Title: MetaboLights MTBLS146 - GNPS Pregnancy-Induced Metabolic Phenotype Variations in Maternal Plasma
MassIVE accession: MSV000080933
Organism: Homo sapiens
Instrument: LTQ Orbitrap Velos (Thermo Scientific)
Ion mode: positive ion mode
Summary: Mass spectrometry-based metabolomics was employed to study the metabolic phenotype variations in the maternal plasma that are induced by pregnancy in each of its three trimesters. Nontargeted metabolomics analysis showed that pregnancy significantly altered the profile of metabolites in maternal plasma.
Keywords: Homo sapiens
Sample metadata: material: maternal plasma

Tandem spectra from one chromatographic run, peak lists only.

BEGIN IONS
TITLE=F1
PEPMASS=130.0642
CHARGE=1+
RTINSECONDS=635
84.0579 999
86.0853 150
87.0510 176
98.0760 46
99.0682 102
101.0412 36
102.1357 207
112.1541 131
END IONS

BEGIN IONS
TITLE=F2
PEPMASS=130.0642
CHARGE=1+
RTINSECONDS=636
84.0785 999
86.1036 62
87.0575 147
98.0769 111
103.0987 49
113.0835 85
END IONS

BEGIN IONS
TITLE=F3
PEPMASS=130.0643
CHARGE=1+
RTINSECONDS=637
84.0734 999
86.0274 145
86.9899 272
88.0959 188
91.1186 51
98.1047 137
99.0487 116
101.0564 48
102.1152 306
113.0804 88
END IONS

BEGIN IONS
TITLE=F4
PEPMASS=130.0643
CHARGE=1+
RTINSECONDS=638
58.0752 36
84.0747 999
85.1065 106
86.0548 96
86.9732 212
88.1017 174
98.1358 147
99.1054 117
102.0982 480
END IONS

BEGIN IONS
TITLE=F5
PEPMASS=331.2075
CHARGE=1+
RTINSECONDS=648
210.1729 407
253.1587 271
271.2563 732
273.2520 292
285.1388 227
287.2292 216
295.2595 252
299.2032 342
313.2707 999
314.3331 188
END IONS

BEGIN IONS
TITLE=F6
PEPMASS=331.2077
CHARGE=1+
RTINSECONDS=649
210.1725 999
253.0865 193
271.2411 465
273.2246 263
285.1981 199
287.1939 144
295.2543 152
299.1740 291
313.2512 692
314.2234 251
END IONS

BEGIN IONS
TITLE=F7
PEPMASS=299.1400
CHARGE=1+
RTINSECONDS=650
226.1793 71
238.2130 74
239.1957 124
240.2066 164
254.2090 186
255.2084 83
257.2105 105
271.2234 999
282.1898 175
284.2015 273
END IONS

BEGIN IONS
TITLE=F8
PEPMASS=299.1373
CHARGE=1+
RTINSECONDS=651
238.1978 76
239.1984 118
240.1959 162
254.1909 183
255.2097 88
257.2340 112
271.2211 999
281.2145 69
282.1964 175
284.1672 300
END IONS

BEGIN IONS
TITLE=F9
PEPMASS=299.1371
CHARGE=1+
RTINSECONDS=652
238.1392 78
239.1414 122
240.1533 169
254.1540 187
255.1974 97
257.1813 113
271.1983 999
272.1631 105
282.1696 156
284.1477 268
END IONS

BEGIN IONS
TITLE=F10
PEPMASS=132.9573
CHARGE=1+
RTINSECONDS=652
86.0746 42
87.1161 105
88.9662 999
91.1055 59
101.0167 856
105.0958 994
115.0221 42
END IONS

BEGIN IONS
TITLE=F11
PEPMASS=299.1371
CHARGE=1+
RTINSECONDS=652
238.1874 81
239.2028 130
240.1915 176
254.2167 164
255.2351 118
257.2277 127
271.2451 999
272.2139 105
282.2210 171
284.2175 250
END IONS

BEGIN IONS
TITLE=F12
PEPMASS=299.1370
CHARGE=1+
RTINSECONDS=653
226.1276 100
239.1880 164
240.1838 200
254.2055 170
255.2592 158
257.1992 150
271.2234 999
272.3266 153
282.2222 164
284.1924 269
END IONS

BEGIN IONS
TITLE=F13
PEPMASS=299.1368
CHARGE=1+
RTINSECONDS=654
226.1416 105
239.1361 165
240.1605 195
254.1902 163
255.1883 148
257.1612 162
271.2113 999
272.2119 142
282.1666 155
284.1919 274
END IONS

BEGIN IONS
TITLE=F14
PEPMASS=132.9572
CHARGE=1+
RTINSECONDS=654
86.0876 59
87.0346 105
88.9677 798
90.0814 47
97.1100 41
101.0355 636
105.0992 999
119.1030 35
END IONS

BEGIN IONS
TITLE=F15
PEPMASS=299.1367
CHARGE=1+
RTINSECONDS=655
226.1756 130
239.1655 191
240.1799 209
254.2149 171
255.2093 176
257.2078 172
271.2477 999
272.2032 131
282.1793 156
284.2009 245
END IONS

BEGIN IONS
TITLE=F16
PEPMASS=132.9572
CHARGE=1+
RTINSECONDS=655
87.1128 90
89.0336 792
91.0684 69
101.0434 575
105.1071 999
END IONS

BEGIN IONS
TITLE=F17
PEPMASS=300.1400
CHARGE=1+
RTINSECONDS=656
226.2417 167
239.2460 211
240.2483 280
254.2652 175
255.2739 203
257.2569 213
271.2785 999
272.2531 263
282.2394 170
284.2408 298
END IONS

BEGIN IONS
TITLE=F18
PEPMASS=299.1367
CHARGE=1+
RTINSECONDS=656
226.1152 145
239.1284 185
240.1304 227
254.1814 143
255.1839 177
257.1479 188
271.1964 999
272.2928 144
282.1575 152
284.1549 260
END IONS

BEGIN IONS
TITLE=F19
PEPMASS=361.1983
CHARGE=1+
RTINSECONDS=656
163.1345 612
265.2590 205
267.2762 219
283.2485 234
285.2619 180
301.2928 232
307.2724 251
313.2923 216
325.2804 395
343.2753 999
END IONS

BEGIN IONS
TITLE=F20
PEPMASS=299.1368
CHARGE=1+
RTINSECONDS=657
226.1703 177
239.1754 255
240.2001 285
254.1980 151
255.2356 235
257.2359 227
271.2403 999
272.2179 142
282.2162 138
284.2144 290
END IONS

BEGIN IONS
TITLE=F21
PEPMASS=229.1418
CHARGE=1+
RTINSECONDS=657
129.1003 442
147.0332 521
179.1473 43
183.0906 67
187.2175 92
193.1677 89
197.1117 186
201.2321 77
211.1236 999
212.1056 65
END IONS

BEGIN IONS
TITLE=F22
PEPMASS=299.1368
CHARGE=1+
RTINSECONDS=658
226.1570 204
239.1820 261
240.1812 274
255.2154 271
257.2150 236
271.2230 999
272.2048 140
281.2572 141
282.1951 153
284.2167 250
END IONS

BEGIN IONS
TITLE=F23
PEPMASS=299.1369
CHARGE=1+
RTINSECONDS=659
226.1597 241
239.1678 302
240.1257 327
254.2112 150
255.2069 296
257.1867 281
271.1946 999
272.1938 198
281.2291 206
284.2036 327
END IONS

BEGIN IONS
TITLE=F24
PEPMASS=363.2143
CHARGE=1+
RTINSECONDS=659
121.1175 129
267.2586 280
269.2917 153
281.2630 167
291.2910 170
297.2738 200
309.3051 599
315.3090 80
327.3258 999
345.3312 570
END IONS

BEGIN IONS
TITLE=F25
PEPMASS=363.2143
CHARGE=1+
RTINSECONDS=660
121.1220 124
249.2664 93
267.2560 274
269.2586 143
281.2612 154
291.2765 164
297.2871 231
309.3121 623
327.2795 999
345.2935 521
END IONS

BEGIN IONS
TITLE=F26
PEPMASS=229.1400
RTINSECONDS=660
111.1452 97
129.0674 341
141.1547 51
147.1816 440
173.1773 70
183.1317 79
187.1762 64
197.0984 143
211.1603 999
212.2237 86
END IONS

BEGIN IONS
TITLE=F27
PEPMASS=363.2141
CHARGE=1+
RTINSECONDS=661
121.1486 111
251.2740 85
267.2784 274
269.3042 147
281.3127 152
291.3231 166
297.3136 224
309.3265 621
327.3654 999
345.3334 540
END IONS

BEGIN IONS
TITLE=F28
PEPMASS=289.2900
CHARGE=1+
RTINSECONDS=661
88.0971 230
106.0991 999
107.0768 133
271.3258 67
END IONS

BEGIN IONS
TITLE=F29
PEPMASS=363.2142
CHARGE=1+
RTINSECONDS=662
121.0830 113
249.2219 90
267.2287 277
269.2660 135
281.2402 156
291.2482 148
297.2694 195
309.2683 639
327.2915 999
345.2938 530
END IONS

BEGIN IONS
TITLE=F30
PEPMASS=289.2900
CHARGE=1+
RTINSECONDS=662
88.0794 271
89.0946 34
106.1273 999
107.1011 100
270.3253 155
271.3080 78
END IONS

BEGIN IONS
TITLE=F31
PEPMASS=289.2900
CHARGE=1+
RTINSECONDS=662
88.0997 245
89.0549 41
106.1056 999
107.0970 173
END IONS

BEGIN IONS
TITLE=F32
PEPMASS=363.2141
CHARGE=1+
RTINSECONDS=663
121.0637 112
251.2027 93
267.2409 287
269.2643 157
281.2534 180
291.2488 190
297.2559 227
309.2628 619
327.2912 999
345.2892 549
END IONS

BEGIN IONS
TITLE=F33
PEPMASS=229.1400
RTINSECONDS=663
129.0724 389
147.0476 522
173.0969 57
183.1823 60
193.1005 110
194.1408 57
197.1308 92
201.1433 73
211.1319 999
212.1857 135
END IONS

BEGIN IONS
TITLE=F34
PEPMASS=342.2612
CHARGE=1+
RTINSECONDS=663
163.1440 151
181.1516 258
199.1540 31
282.3204 38
283.2462 999
324.2950 60
END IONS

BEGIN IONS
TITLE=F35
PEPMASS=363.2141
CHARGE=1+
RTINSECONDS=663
121.1036 105
241.1759 95
267.2273 279
269.2351 138
281.2439 168
291.2555 158
297.2497 201
309.2414 586
327.2800 999
345.2662 558
END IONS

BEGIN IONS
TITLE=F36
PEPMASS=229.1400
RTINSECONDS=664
129.0762 414
146.9967 516
183.2086 87
187.0762 84
193.1069 131
194.0728 93
197.0659 99
201.1742 60
211.0960 999
212.1870 193
END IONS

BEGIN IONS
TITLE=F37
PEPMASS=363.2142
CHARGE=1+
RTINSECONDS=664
121.0903 106
249.2280 85
267.2594 298
269.2542 147
281.2367 170
291.2168 163
297.2466 211
309.2744 623
327.2874 999
345.2897 632
END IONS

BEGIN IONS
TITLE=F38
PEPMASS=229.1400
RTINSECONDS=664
111.0470 94
129.0787 384
147.0990 519
183.1772 72
193.1651 116
194.1229 81
197.1186 104
201.1046 65
211.1391 999
212.1760 133
END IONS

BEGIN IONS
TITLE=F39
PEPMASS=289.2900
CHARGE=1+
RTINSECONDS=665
110.9739 68
177.1985 65
189.0100 46
207.1342 44
229.1238 44
243.2751 158
245.9779 39
247.2324 61
257.2532 239
272.0134 999
END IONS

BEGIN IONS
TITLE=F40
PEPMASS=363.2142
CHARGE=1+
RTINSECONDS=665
121.0866 104
241.2566 94
267.2617 256
269.2577 157
281.2993 164
291.2874 168
297.2704 196
309.3164 616
327.3194 999
345.2680 587
END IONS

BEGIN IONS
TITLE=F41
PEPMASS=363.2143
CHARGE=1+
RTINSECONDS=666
121.1143 112
241.1831 90
267.2481 275
269.2153 177
281.2712 172
291.2537 169
297.2464 228
309.2755 646
327.2935 999
345.2644 624
END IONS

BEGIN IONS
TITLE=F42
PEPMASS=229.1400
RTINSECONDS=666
129.1131 379
147.0887 511
176.1875 90
183.2058 68
187.1124 119
193.2081 122
194.1832 177
197.1814 99
211.1573 999
212.1903 229
END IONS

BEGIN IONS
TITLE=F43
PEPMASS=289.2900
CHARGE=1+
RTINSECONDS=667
88.0851 186
102.1267 113
106.0993 426
107.1037 38
270.3352 999
271.3091 239
END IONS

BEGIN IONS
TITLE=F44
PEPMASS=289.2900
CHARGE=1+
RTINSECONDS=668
88.1512 161
102.1665 110
106.1441 297
244.3736 80
270.3894 999
271.3725 293
END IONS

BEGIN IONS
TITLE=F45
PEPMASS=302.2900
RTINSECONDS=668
104.0785 123
132.1105 358
173.1248 119
183.1443 189
201.1357 974
202.1245 337
207.1451 53
228.2008 81
246.2262 148
285.2385 999
END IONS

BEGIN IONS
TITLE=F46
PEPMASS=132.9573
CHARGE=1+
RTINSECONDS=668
86.1066 44
87.1167 82
88.9852 695
91.0686 85
101.0158 624
105.0738 999
END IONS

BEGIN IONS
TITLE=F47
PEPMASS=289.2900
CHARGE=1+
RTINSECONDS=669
88.1011 526
89.0872 52
103.1388 52
106.1149 999
107.1219 97
272.0233 39
END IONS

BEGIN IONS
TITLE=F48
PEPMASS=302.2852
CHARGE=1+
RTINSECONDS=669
104.0998 166
131.1349 89
132.1109 499
173.1245 117
183.1480 213
201.1438 999
202.1403 388
228.2501 83
246.2617 150
285.2175 801
END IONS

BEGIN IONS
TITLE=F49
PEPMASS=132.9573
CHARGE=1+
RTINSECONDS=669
88.9772 810
101.0352 847
105.1115 999
END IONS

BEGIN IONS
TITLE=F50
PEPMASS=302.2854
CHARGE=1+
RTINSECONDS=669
104.0674 229
131.1102 146
132.0871 675
158.2054 107
173.1488 118
183.1273 194
201.1346 999
202.1343 387
246.2564 151
285.2435 601
END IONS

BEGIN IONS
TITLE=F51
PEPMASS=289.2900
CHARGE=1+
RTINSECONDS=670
107.1162 999
219.1612 50
229.2611 98
246.1561 61
247.2803 35
258.3207 41
274.1830 33
END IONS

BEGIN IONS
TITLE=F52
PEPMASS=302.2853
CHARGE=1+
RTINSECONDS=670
103.0722 120
104.0647 290
131.1101 198
132.0770 834
173.1314 119
183.1410 188
201.1277 999
202.1246 426
246.2433 166
285.2279 554
END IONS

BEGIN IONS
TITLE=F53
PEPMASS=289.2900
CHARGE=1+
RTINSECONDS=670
88.0900 375
89.1175 33
106.1118 616
107.1198 40
271.3418 999
END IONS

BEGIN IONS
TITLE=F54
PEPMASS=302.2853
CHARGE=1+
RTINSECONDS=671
104.1085 342
131.1107 265
132.0900 992
158.1534 138
176.1458 135
183.1631 218
201.1541 999
202.1496 454
246.2756 164
285.2580 529
END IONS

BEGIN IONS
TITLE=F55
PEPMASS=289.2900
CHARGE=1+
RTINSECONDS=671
88.1093 579
89.1022 96
102.1264 454
103.1146 89
106.1133 999
107.1182 129
118.1519 49
119.1588 50
202.1479 58
245.3063 185
END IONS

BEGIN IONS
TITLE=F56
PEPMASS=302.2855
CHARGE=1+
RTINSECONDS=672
103.0982 132
104.1017 358
131.1086 275
132.0934 999
158.1438 154
176.1634 119
183.1626 213
201.1778 918
202.1508 440
285.2722 340
END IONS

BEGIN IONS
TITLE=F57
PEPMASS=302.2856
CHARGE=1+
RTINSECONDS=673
103.0896 152
104.0926 384
131.0975 266
132.1020 999
158.1204 170
176.1367 133
183.1344 191
201.1358 884
202.1403 384
285.2359 225
END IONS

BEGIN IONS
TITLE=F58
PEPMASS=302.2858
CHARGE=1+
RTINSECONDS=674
103.0805 125
104.0977 371
131.0799 257
132.1003 999
158.1535 184
176.1461 122
183.1529 139
201.1876 697
202.1540 287
246.2496 124
END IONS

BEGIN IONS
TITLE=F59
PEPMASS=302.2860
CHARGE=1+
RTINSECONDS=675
103.0764 138
104.0661 357
131.1010 280
132.0845 999
158.1255 163
176.0984 126
183.1362 181
201.1458 699
202.1318 291
284.3289 169
END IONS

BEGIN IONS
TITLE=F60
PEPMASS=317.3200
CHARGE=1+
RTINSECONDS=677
102.2212 43
106.3798 999
272.4197 42
298.4984 796
END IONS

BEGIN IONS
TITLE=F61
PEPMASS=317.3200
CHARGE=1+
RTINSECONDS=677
102.1822 35
106.1742 283
272.3930 34
298.6607 999
END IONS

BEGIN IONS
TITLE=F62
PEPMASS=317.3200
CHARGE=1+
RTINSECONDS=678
102.2057 36
106.1829 210
272.4099 36
298.6677 999
END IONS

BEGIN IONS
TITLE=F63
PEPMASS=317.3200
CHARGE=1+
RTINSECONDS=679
106.9761 936
213.2352 259
228.2707 235
240.9970 342
243.1396 214
247.0998 207
261.2622 468
271.2764 999
273.3163 282
285.3344 420
END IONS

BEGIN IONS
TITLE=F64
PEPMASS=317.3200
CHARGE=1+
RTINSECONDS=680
102.2493 38
106.2042 111
272.4531 38
298.7335 999
END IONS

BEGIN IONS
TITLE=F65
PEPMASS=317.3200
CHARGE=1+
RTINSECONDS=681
102.2318 37
106.2028 77
272.5829 42
298.6717 999
END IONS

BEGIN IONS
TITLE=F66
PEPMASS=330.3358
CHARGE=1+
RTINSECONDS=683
102.1218 520
106.0980 999
252.1183 97
253.1628 91
254.0454 127
284.2156 172
285.2286 82
298.2305 276
302.3408 82
313.3051 585
END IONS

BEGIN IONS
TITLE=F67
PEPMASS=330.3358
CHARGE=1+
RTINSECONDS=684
106.1196 999
254.0627 102
266.3212 393
267.3229 176
283.2700 100
284.2809 149
285.3120 89
287.2120 56
298.2712 302
313.3347 377
END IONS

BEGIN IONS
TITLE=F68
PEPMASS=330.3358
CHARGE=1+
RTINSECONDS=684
102.1233 430
106.1116 999
266.3192 300
267.3195 196
284.1945 117
286.3548 748
298.1677 318
311.3609 158
313.3423 414
316.3004 78
END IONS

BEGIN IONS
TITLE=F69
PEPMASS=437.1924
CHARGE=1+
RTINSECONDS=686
243.1353 30
259.1655 32
303.2090 999
377.2642 39
405.3126 48
407.2645 102
419.2893 79
END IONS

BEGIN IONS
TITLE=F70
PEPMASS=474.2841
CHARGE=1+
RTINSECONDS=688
399.2391 48
400.3676 49
415.2686 999
428.3856 57
429.2562 78
430.2137 98
441.3190 65
442.2721 180
456.3766 317
457.2342 56
END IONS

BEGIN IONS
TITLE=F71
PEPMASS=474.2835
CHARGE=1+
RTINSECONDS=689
353.4178 46
399.3266 59
415.2280 999
428.3260 60
429.3513 54
441.6779 56
442.3878 148
443.1923 46
455.4322 207
456.3256 336
END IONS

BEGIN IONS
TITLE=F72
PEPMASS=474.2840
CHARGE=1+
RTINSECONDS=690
313.3670 60
352.3807 60
414.2313 62
415.2821 999
418.4236 87
428.3600 78
442.4479 116
455.5426 231
456.4276 305
457.3950 75
END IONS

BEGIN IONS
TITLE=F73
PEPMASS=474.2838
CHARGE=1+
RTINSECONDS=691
313.3568 66
353.4373 108
399.3588 50
415.2199 999
415.8491 47
430.3521 78
442.3324 249
443.8109 53
455.3989 175
456.3958 361
END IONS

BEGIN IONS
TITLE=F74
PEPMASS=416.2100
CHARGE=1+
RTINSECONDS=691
119.0736 999
120.0705 714
133.0432 119
134.0583 82
278.1566 121
295.1828 202
296.2058 371
384.4172 659
397.4673 77
398.4304 800
END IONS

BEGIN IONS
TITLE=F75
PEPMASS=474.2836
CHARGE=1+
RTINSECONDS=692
345.1362 66
353.4376 141
384.4661 86
415.2991 999
418.4394 108
428.4348 80
442.4001 198
446.0690 76
455.5103 323
456.4293 349
END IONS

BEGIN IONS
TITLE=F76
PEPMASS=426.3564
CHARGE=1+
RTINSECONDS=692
157.0670 145
241.1939 191
247.3087 372
255.2228 272
265.3014 554
269.2037 259
283.2792 420
297.2857 336
311.2912 300
367.3323 999
END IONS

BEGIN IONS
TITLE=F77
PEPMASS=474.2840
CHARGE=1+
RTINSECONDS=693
400.4304 124
414.0008 159
415.2737 999
418.5098 94
428.3470 175
430.4766 94
441.3744 108
442.3505 337
455.5362 347
456.3928 501
END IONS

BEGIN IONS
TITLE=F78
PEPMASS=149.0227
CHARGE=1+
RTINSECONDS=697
81.0865 70
85.0664 30
93.0612 319
105.0834 171
106.1200 42
117.0692 570
119.1020 153
121.0669 999
131.0649 80
END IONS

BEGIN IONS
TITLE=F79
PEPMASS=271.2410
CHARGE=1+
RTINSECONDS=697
109.1432 216
147.1410 286
149.1350 417
161.1523 615
163.1718 504
175.1404 579
187.1758 256
201.1419 641
215.1896 999
229.1845 293
END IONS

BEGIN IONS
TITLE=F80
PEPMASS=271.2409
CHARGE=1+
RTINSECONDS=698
121.1506 201
147.1268 276
149.1469 440
161.1617 608
163.1264 469
175.1633 558
187.1279 279
201.1115 581
215.2002 999
229.2399 251
END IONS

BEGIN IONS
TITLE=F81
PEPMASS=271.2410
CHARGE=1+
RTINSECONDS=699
149.1932 415
159.1395 172
161.1945 612
163.1952 493
175.2069 480
187.1983 247
189.1685 228
201.1932 677
215.2443 999
229.2430 240
END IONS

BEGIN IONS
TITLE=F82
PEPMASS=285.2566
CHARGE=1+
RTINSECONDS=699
135.1474 413
149.1225 623
161.1363 359
163.1574 290
175.1481 622
189.1542 999
201.1333 199
203.1518 866
215.1775 300
229.2096 334
END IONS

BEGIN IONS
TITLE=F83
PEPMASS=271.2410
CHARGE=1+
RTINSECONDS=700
147.1264 321
149.1481 456
161.1506 625
163.1584 537
175.1441 544
187.0974 253
189.1268 241
201.1428 681
215.1658 999
229.2093 299
END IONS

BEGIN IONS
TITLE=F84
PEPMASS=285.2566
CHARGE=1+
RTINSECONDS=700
135.1085 388
149.1495 614
161.1346 344
163.1268 280
175.1175 605
189.1395 999
201.0996 197
203.1615 838
215.1706 299
229.2142 312
END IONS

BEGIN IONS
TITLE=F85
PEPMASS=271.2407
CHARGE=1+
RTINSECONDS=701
147.1135 273
149.1593 436
161.1494 643
163.1457 542
175.1255 537
187.0972 255
189.1346 230
201.1252 646
215.1781 999
229.2293 296
END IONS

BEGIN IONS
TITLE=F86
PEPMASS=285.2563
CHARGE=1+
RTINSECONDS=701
135.1159 388
149.1695 612
161.1482 340
163.1483 254
175.1222 550
189.1144 999
201.1458 169
203.1514 768
215.1462 300
229.2301 288
END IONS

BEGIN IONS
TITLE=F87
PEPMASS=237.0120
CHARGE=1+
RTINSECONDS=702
179.0363 106
181.1642 121
193.0092 999
204.9519 695
207.0717 852
208.1162 77
209.0245 755
219.1752 119
221.1768 78
223.1169 100
END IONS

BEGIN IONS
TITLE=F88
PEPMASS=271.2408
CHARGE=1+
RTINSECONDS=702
147.1675 316
149.1834 381
161.1593 612
163.1580 444
175.1863 557
187.1471 236
201.1874 633
215.1864 999
229.2108 277
243.2352 223
END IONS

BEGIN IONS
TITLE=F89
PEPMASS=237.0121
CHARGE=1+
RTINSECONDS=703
177.0280 74
179.0819 147
181.1194 72
193.0272 999
204.9512 671
207.0588 868
208.1140 77
209.0219 709
219.1082 110
223.0508 85
END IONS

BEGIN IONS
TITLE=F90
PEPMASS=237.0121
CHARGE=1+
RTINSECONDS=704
177.0301 73
179.0638 147
193.0232 999
204.9614 742
207.0294 882
208.0467 80
209.0300 835
219.2638 108
220.9998 57
223.0512 105
END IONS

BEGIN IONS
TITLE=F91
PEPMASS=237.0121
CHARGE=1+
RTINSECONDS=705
177.1120 67
179.0735 133
192.9808 999
194.9928 53
204.9341 687
207.0452 819
208.0672 69
208.9889 724
219.1511 75
223.0894 95
END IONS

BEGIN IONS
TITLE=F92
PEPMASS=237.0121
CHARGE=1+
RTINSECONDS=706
177.0199 68
179.0655 146
180.1148 77
193.0283 999
204.9585 579
207.0633 702
208.0580 41
209.0414 694
219.1911 56
223.0060 88
END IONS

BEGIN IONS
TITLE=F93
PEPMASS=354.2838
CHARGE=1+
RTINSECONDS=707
103.1410 999
175.1465 865
337.3419 190
END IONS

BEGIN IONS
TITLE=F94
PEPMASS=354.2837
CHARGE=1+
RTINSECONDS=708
103.0814 999
175.1077 868
337.2713 244
END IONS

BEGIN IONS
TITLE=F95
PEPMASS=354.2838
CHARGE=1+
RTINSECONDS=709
103.1027 999
175.0752 830
337.3089 206
END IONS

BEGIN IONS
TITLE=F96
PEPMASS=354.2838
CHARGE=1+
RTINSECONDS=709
103.1328 999
175.1314 864
337.2452 242
END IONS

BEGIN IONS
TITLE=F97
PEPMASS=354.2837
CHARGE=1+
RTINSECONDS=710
103.1125 999
175.0868 846
337.2440 224
END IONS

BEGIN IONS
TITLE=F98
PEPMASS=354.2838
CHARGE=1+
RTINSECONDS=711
103.1048 999
175.0737 859
337.2017 236
END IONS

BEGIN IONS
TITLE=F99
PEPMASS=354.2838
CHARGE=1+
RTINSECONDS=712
103.1136 999
175.0905 911
336.4059 31
337.3159 227
END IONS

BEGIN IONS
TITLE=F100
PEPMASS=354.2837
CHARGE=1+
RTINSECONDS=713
103.0897 999
175.1156 933
337.3323 250
END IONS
